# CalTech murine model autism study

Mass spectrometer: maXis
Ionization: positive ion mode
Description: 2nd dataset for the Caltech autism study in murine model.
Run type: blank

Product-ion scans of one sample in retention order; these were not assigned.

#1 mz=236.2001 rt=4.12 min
105.066: 13%
133.099: 8%
145.100: 8%
149.060: 7%
150.121: 11%
154.941: 9%
155.894: 9%
161.899: 7%
163.108: 7%
170.981: 8%
175.102: 11%
177.017: 8%
190.034: 13%
191.141: 8%
194.947: 4%
194.966: 9%
195.019: 11%
214.995: 12%
216.136: 8%
218.150: 10%
236.200: 100%

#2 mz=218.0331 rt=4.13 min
81.069: 35%
98.977: 100%
107.065: 44%
131.082: 44%
132.971: 43%
135.001: 48%
140.008: 38%
145.011: 56%
145.087: 37%
149.016: 41%
168.005: 30%
174.986: 46%
175.994: 48%
176.025: 62%
180.934: 37%
195.012: 70%
195.034: 67%
195.970: 41%
196.080: 41%
207.968: 41%
213.082: 57%
213.942: 37%

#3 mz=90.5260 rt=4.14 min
77.999: 9%
79.018: 50%
87.005: 42%
88.023: 100%

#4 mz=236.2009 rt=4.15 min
95.085: 6%
134.996: 5%
136.107: 15%
145.018: 6%
154.116: 5%
161.022: 8%
173.983: 7%
174.068: 9%
175.114: 9%
176.033: 10%
177.009: 8%
181.040: 7%
187.048: 9%
194.951: 7%
195.019: 10%
197.072: 10%
197.120: 12%
212.986: 8%
218.939: 5%
219.172: 14%
219.203: 7%
236.199: 100%

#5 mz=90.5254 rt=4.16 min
77.999: 6%
79.017: 69%
87.005: 15%
88.023: 100%

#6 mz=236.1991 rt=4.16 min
75.024: 8%
95.030: 6%
105.067: 8%
116.964: 8%
132.957: 16%
133.099: 9%
136.091: 12%
147.114: 7%
151.014: 6%
151.967: 8%
154.940: 5%
165.080: 7%
165.126: 8%
166.158: 7%
172.955: 5%
192.982: 6%
193.077: 6%
194.989: 7%
201.090: 5%
217.107: 9%
218.195: 6%
236.200: 100%

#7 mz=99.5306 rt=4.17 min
87.005: 100%
88.021: 18%
95.988: 33%
96.009: 82%
96.090: 18%
97.011: 66%

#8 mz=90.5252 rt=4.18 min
77.998: 5%
79.018: 53%
87.007: 21%
88.022: 100%

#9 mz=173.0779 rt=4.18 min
84.959: 4%
101.057: 4%
121.009: 3%
122.019: 4%
130.991: 5%
132.963: 9%
137.010: 3%
139.017: 4%
143.082: 5%
148.980: 4%
148.999: 6%
149.055: 8%
149.966: 4%
150.012: 8%
150.047: 5%
150.971: 13%
155.973: 4%
167.014: 10%
167.947: 4%
168.975: 5%
173.078: 100%

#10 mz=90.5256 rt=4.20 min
76.516: 10%
79.014: 12%
79.516: 8%
81.519: 5%
83.813: 4%
87.005: 9%
88.023: 100%
88.520: 8%
90.524: 5%

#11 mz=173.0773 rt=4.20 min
87.000: 6%
98.975: 4%
111.982: 4%
112.107: 9%
129.997: 6%
130.990: 4%
132.961: 5%
133.931: 5%
140.958: 6%
146.043: 5%
148.993: 7%
150.017: 13%
150.930: 4%
150.968: 8%
151.069: 6%
153.977: 5%
155.974: 13%
167.950: 6%
167.978: 9%
173.077: 100%

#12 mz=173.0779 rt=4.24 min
97.982: 5%
116.000: 5%
130.079: 4%
130.958: 4%
130.991: 8%
132.002: 8%
132.957: 5%
141.977: 4%
142.954: 4%
144.034: 5%
145.018: 5%
149.007: 4%
149.938: 5%
149.962: 6%
149.999: 5%
150.971: 12%
155.970: 7%
167.937: 4%
167.971: 3%
173.077: 100%

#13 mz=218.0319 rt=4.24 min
91.053: 20%
98.975: 100%
100.970: 19%
128.984: 16%
130.968: 22%
150.974: 22%
158.014: 37%
159.013: 21%
173.060: 21%
173.860: 22%
176.015: 22%
177.951: 27%
192.004: 34%
192.985: 25%
194.947: 16%
195.014: 41%
199.059: 25%
200.021: 24%
201.164: 18%
211.062: 25%
213.010: 34%

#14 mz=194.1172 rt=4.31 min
84.023: 5%
107.068: 6%
128.990: 6%
129.018: 9%
131.948: 6%
133.085: 7%
135.045: 38%
135.089: 9%
151.034: 7%
162.098: 9%
163.071: 10%
165.096: 7%
171.029: 8%
171.965: 11%
174.983: 8%
176.071: 11%
177.120: 9%
186.106: 5%
194.115: 100%

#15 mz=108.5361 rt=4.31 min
87.003: 100%
96.008: 25%
98.985: 14%

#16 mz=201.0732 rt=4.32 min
77.019: 12%
98.976: 18%
116.985: 19%
135.000: 29%
143.021: 9%
156.011: 9%
156.981: 13%
158.013: 9%
158.973: 13%
159.134: 8%
160.051: 17%
164.038: 15%
165.092: 9%
168.065: 17%
176.003: 10%
176.023: 14%
176.979: 9%
177.007: 38%
177.966: 12%
185.114: 11%
195.018: 46%
201.074: 100%

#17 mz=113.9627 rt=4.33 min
90.947: 16%
100.936: 12%
103.026: 18%
113.962: 100%

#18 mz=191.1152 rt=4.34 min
105.074: 8%
121.096: 5%
132.966: 6%
138.133: 9%
138.987: 13%
141.024: 9%
147.019: 9%
148.989: 14%
149.132: 6%
159.080: 7%
164.027: 13%
164.105: 20%
167.033: 6%
175.998: 10%
177.053: 12%
180.055: 6%
181.041: 9%
191.115: 100%

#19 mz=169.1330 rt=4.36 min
97.063: 7%
109.104: 5%
115.995: 6%
126.971: 10%
127.971: 5%
129.992: 7%
137.011: 5%
142.123: 51%
143.117: 10%
145.193: 3%
151.006: 7%
151.057: 10%
151.074: 11%
151.097: 40%
151.976: 4%
163.999: 6%
165.007: 7%
167.036: 4%
169.133: 100%

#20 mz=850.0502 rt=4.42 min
171.082: 4%
232.126: 5%
299.925: 6%
313.181: 5%
339.940: 5%
362.949: 4%
454.042: 5%
543.960: 8%
614.120: 4%
624.991: 4%
627.935: 5%
642.519: 5%
675.988: 9%
695.972: 4%
696.118: 5%
733.628: 4%
756.124: 5%
807.337: 5%
807.940: 11%
808.006: 100%
809.006: 19%
850.061: 31%

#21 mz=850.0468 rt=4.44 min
155.083: 5%
251.925: 4%
543.972: 7%
563.975: 8%
582.967: 4%
624.827: 4%
642.349: 4%
656.000: 6%
671.879: 5%
675.994: 11%
686.615: 5%
692.362: 4%
698.464: 5%
703.921: 4%
743.099: 5%
759.719: 5%
808.001: 100%
808.149: 6%
809.001: 25%
809.976: 8%
830.379: 4%
850.047: 51%

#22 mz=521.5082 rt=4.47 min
133.083: 10%
199.078: 11%
253.147: 11%
255.960: 14%
285.133: 11%
339.060: 14%
347.962: 11%
353.404: 10%
377.975: 20%
402.960: 11%
411.865: 11%
442.477: 14%
443.192: 15%
468.690: 15%
498.501: 51%
499.000: 26%
503.310: 21%
507.492: 100%
508.012: 11%
509.998: 30%
516.490: 13%
516.569: 14%

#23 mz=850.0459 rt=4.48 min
132.986: 4%
147.947: 4%
161.029: 4%
226.150: 4%
247.939: 4%
321.112: 4%
359.956: 3%
424.314: 5%
429.025: 4%
497.103: 3%
583.997: 4%
619.015: 4%
675.940: 8%
675.979: 7%
690.393: 5%
808.000: 100%
809.003: 19%
830.922: 4%
836.364: 3%
843.343: 5%
843.405: 4%
850.053: 30%

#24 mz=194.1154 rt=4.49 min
89.060: 15%
98.977: 4%
107.071: 4%
109.065: 4%
112.953: 4%
117.090: 4%
117.995: 4%
131.040: 4%
133.107: 5%
135.046: 8%
149.125: 4%
152.058: 5%
152.943: 5%
153.065: 5%
158.056: 5%
160.020: 4%
167.102: 6%
175.999: 4%
177.110: 10%
177.162: 4%
179.088: 4%
194.117: 100%

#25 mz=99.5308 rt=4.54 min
87.003: 100%
88.022: 20%
96.008: 44%
97.027: 27%
98.015: 41%

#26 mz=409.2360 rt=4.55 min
86.095: 13%
110.069: 13%
120.077: 9%
129.100: 5%
157.131: 9%
162.922: 5%
216.132: 6%
217.136: 8%
233.163: 12%
234.165: 6%
238.817: 5%
245.080: 5%
322.183: 9%
326.206: 10%
338.146: 11%
342.692: 5%
358.212: 13%
367.062: 5%
376.217: 7%
403.897: 7%
404.967: 5%
409.238: 100%

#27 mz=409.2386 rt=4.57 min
86.096: 10%
110.054: 6%
120.081: 13%
121.081: 5%
129.056: 9%
129.102: 11%
149.030: 6%
216.137: 9%
229.074: 6%
231.155: 8%
232.882: 6%
271.096: 6%
303.043: 8%
305.171: 7%
340.697: 6%
340.936: 6%
347.038: 8%
354.972: 7%
385.235: 6%
391.150: 7%
407.097: 9%
409.240: 100%

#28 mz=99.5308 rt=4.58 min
78.001: 31%
79.001: 24%
79.018: 35%
87.005: 100%
88.005: 28%
88.023: 21%
90.947: 55%
96.011: 26%
97.026: 14%

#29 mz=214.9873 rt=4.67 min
77.004: 8%
116.986: 9%
131.927: 10%
132.957: 24%
138.024: 10%
142.954: 16%
145.067: 12%
149.960: 16%
150.969: 25%
152.044: 7%
154.938: 8%
155.974: 12%
172.975: 9%
173.960: 29%
173.989: 8%
181.125: 14%
191.928: 9%
191.970: 100%
192.950: 11%
196.831: 8%
197.117: 21%
209.982: 45%

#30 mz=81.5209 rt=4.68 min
76.518: 31%
76.619: 7%
76.906: 5%
78.987: 12%
79.017: 100%
79.121: 21%
79.522: 18%

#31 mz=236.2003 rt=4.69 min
105.037: 7%
123.117: 7%
125.028: 7%
135.123: 9%
136.924: 12%
147.114: 7%
157.029: 7%
158.015: 7%
162.120: 7%
171.007: 7%
193.005: 10%
194.998: 7%
195.029: 13%
200.107: 12%
209.019: 11%
211.976: 6%
213.003: 7%
217.015: 7%
217.034: 9%
231.091: 7%
232.972: 6%
236.199: 100%

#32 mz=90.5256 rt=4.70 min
77.014: 4%
79.017: 24%
87.005: 16%
88.023: 100%

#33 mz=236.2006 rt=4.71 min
84.960: 7%
116.983: 11%
118.919: 5%
130.998: 9%
133.099: 14%
135.084: 8%
140.995: 8%
152.972: 9%
163.012: 4%
169.949: 4%
177.029: 5%
189.033: 9%
191.162: 6%
195.001: 17%
200.135: 8%
204.088: 5%
209.185: 7%
209.223: 10%
213.006: 8%
217.123: 12%
231.078: 7%
236.202: 100%

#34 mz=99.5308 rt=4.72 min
79.020: 47%
87.005: 100%
88.005: 53%
97.009: 47%

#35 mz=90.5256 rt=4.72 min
79.017: 45%
86.019: 6%
87.004: 13%
88.024: 100%
89.024: 5%

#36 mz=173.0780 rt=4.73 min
86.016: 7%
109.061: 6%
109.989: 6%
111.984: 6%
112.995: 6%
113.940: 6%
116.003: 8%
130.962: 8%
131.929: 21%
132.961: 7%
138.993: 3%
150.013: 10%
150.972: 28%
157.059: 6%
159.037: 8%
167.969: 6%
173.078: 100%

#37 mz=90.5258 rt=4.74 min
77.991: 7%
79.018: 26%
81.058: 5%
88.022: 100%

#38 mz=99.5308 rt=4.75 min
79.002: 23%
83.086: 12%
87.003: 100%
89.018: 19%
90.949: 19%
97.030: 14%
98.017: 45%

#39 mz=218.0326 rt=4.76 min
95.012: 36%
98.974: 100%
131.000: 41%
140.989: 36%
149.009: 26%
155.033: 33%
155.107: 33%
159.073: 29%
160.997: 38%
173.975: 21%
176.019: 41%
177.013: 65%
177.039: 32%
188.023: 38%
193.955: 42%
193.980: 33%
195.003: 42%
201.118: 41%
205.116: 58%

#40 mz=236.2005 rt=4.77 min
90.975: 5%
98.984: 9%
99.981: 7%
121.091: 7%
123.120: 6%
129.053: 7%
147.123: 11%
150.123: 5%
159.012: 7%
159.186: 6%
163.026: 5%
166.149: 6%
167.024: 7%
178.998: 8%
181.031: 9%
189.034: 5%
195.021: 8%
202.071: 11%
203.121: 7%
207.059: 7%
225.069: 6%
236.201: 100%

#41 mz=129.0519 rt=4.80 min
84.041: 13%
93.990: 14%
97.966: 10%
107.011: 14%
125.936: 9%
129.050: 100%

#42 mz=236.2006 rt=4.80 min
87.044: 8%
116.982: 7%
124.074: 6%
132.971: 11%
133.101: 7%
137.016: 11%
139.020: 7%
141.018: 15%
147.115: 11%
159.117: 11%
160.005: 11%
161.130: 8%
166.992: 7%
167.019: 9%
175.016: 9%
191.093: 15%
194.898: 10%
196.948: 10%
201.136: 9%
212.997: 14%
236.198: 100%

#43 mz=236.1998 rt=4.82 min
92.962: 5%
113.061: 5%
125.031: 5%
129.067: 4%
133.081: 4%
135.113: 7%
138.126: 9%
147.116: 4%
149.065: 6%
158.010: 4%
173.982: 6%
178.095: 4%
181.060: 10%
191.023: 4%
194.059: 5%
194.988: 5%
213.070: 4%
219.199: 5%
227.012: 5%
229.992: 4%
233.206: 7%
236.200: 100%

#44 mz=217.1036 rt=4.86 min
97.952: 6%
98.972: 10%
126.029: 7%
133.927: 7%
148.960: 8%
149.099: 7%
157.099: 7%
157.122: 6%
158.018: 6%
171.009: 11%
173.127: 6%
173.985: 11%
176.976: 8%
177.007: 6%
191.977: 9%
192.979: 8%
196.101: 7%
202.051: 6%
206.153: 7%
207.101: 8%
209.984: 7%
217.103: 100%

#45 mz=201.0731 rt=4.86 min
98.976: 51%
99.045: 9%
116.985: 32%
118.939: 10%
140.037: 13%
153.005: 10%
158.016: 12%
158.984: 13%
159.947: 7%
173.981: 10%
175.995: 8%
176.021: 8%
176.987: 8%
177.013: 27%
177.956: 21%
178.064: 11%
178.998: 10%
182.119: 9%
189.227: 10%
195.016: 37%
195.963: 9%
201.073: 100%

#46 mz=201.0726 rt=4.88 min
87.959: 9%
98.975: 37%
101.009: 10%
123.083: 10%
128.062: 12%
136.953: 9%
144.103: 13%
153.008: 10%
158.010: 13%
158.999: 13%
163.044: 12%
167.140: 8%
177.006: 22%
177.959: 15%
182.960: 14%
184.148: 12%
191.063: 11%
193.060: 10%
195.017: 30%
196.974: 15%
199.071: 12%
201.074: 100%

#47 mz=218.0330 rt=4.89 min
98.971: 53%
115.958: 39%
124.089: 58%
126.039: 58%
134.883: 40%
134.939: 37%
136.954: 42%
148.063: 49%
149.009: 37%
154.967: 33%
158.018: 42%
158.977: 46%
158.996: 84%
160.996: 40%
164.022: 65%
169.087: 49%
173.038: 42%
177.004: 86%
194.984: 47%
195.006: 39%
195.026: 100%
200.199: 47%

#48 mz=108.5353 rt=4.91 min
77.998: 44%
87.003: 77%
90.945: 25%
96.010: 100%

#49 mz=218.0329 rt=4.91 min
80.947: 42%
98.976: 100%
101.969: 42%
131.086: 33%
134.028: 42%
135.002: 58%
159.002: 38%
172.095: 36%
176.027: 42%
177.006: 89%
189.127: 38%
191.075: 55%
194.012: 24%
194.047: 67%
194.958: 62%
194.990: 35%
195.015: 87%
200.014: 45%
200.201: 58%
206.091: 38%
209.083: 22%

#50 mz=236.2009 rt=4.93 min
79.016: 9%
105.069: 8%
119.048: 6%
133.967: 5%
136.930: 6%
153.980: 7%
158.995: 6%
159.016: 8%
163.029: 6%
175.013: 6%
191.029: 9%
194.986: 10%
200.996: 9%
209.091: 9%
212.973: 8%
213.947: 6%
214.057: 8%
219.039: 8%
219.138: 11%
223.031: 6%
223.117: 8%
236.201: 100%

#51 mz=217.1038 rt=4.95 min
85.064: 6%
98.971: 5%
134.955: 7%
140.003: 11%
141.091: 5%
151.938: 8%
155.972: 5%
158.007: 7%
158.990: 6%
165.968: 7%
170.967: 7%
170.988: 5%
173.984: 9%
174.987: 5%
177.006: 15%
177.027: 9%
188.993: 7%
194.080: 6%
195.021: 19%
195.112: 9%
206.997: 5%
217.103: 100%

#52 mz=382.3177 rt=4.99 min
156.139: 25%
183.149: 100%
184.152: 11%

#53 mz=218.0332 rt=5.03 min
113.966: 41%
115.075: 45%
139.992: 35%
154.121: 45%
158.073: 57%
158.950: 39%
158.993: 100%
163.026: 39%
172.011: 63%
174.980: 63%
175.948: 98%
176.927: 59%
176.949: 43%
195.018: 41%
198.991: 53%
200.982: 53%
201.088: 45%
208.008: 55%
208.046: 73%
211.946: 24%

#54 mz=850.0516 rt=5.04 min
175.984: 5%
191.120: 5%
246.913: 5%
319.932: 5%
543.959: 5%
580.799: 8%
592.047: 7%
618.753: 5%
666.159: 6%
669.000: 5%
675.971: 21%
676.888: 9%
688.898: 5%
693.995: 9%
704.078: 5%
805.470: 5%
807.910: 5%
807.998: 100%
808.423: 5%
808.995: 25%
842.695: 6%
850.041: 51%

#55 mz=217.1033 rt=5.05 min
132.965: 6%
134.997: 6%
135.113: 6%
137.094: 8%
147.002: 10%
151.970: 6%
159.000: 6%
162.091: 6%
173.979: 9%
177.000: 10%
180.968: 7%
181.120: 11%
185.008: 7%
189.082: 7%
192.964: 5%
195.083: 17%
197.185: 7%
199.138: 6%
200.031: 5%
204.023: 6%
213.006: 9%
217.102: 100%

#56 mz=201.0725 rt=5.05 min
98.976: 41%
116.057: 8%
116.986: 24%
130.072: 9%
131.970: 7%
137.095: 8%
140.003: 25%
140.995: 15%
142.160: 8%
143.035: 7%
150.969: 7%
156.138: 64%
157.043: 8%
158.010: 17%
158.968: 12%
174.990: 7%
175.110: 7%
177.008: 14%
183.148: 58%
184.149: 7%
195.016: 27%
201.071: 100%

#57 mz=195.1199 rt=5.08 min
80.947: 42%
89.056: 32%
94.943: 18%
100.944: 49%
132.958: 34%
133.083: 76%
135.044: 59%
136.022: 25%
139.995: 31%
148.995: 48%
151.098: 100%
153.009: 41%
154.834: 51%
155.974: 23%
161.097: 35%

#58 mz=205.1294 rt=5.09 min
81.069: 3%
97.989: 3%
129.065: 3%
140.003: 2%
145.100: 2%
146.019: 3%
148.015: 3%
158.972: 3%
162.004: 3%
162.990: 2%
164.027: 2%
165.008: 4%
169.084: 3%
178.119: 10%
181.994: 5%
182.995: 6%
183.023: 12%
183.986: 3%
185.100: 3%
186.032: 2%
187.101: 3%
205.129: 100%

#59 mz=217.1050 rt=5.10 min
134.924: 6%
143.074: 7%
145.048: 7%
147.086: 11%
150.979: 8%
153.008: 7%
159.010: 16%
169.992: 8%
171.061: 7%
173.984: 7%
174.972: 7%
176.021: 7%
177.007: 9%
190.142: 7%
190.174: 8%
192.940: 8%
195.022: 13%
198.139: 12%
199.950: 9%
200.090: 7%
210.986: 12%
217.107: 100%

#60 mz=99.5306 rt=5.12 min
79.019: 37%
86.004: 18%
87.003: 100%
88.023: 23%
89.004: 17%
95.011: 17%
96.010: 33%

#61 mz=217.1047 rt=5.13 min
108.045: 7%
115.958: 5%
132.961: 4%
137.125: 5%
143.102: 5%
150.965: 5%
155.054: 7%
155.972: 4%
157.992: 5%
159.063: 6%
168.980: 4%
173.082: 6%
173.981: 4%
173.998: 4%
175.035: 7%
175.994: 5%
177.006: 7%
192.978: 5%
195.021: 5%
198.148: 4%
210.902: 6%
217.105: 100%

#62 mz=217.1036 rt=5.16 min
115.954: 8%
116.964: 6%
132.956: 9%
134.887: 9%
149.016: 8%
150.968: 7%
151.981: 7%
153.068: 7%
159.016: 6%
163.151: 9%
166.937: 7%
173.083: 10%
173.136: 7%
174.966: 11%
181.116: 5%
182.056: 7%
189.081: 9%
193.008: 6%
194.993: 5%
195.988: 5%
210.988: 7%
217.102: 100%

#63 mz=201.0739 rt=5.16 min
98.069: 10%
98.976: 47%
116.984: 45%
118.943: 13%
134.999: 15%
136.949: 9%
139.016: 9%
140.030: 23%
140.984: 11%
153.008: 11%
156.140: 41%
158.004: 13%
158.962: 11%
158.996: 12%
176.977: 10%
178.016: 12%
183.150: 41%
189.992: 15%
191.029: 10%
195.020: 22%
196.020: 9%
201.071: 100%
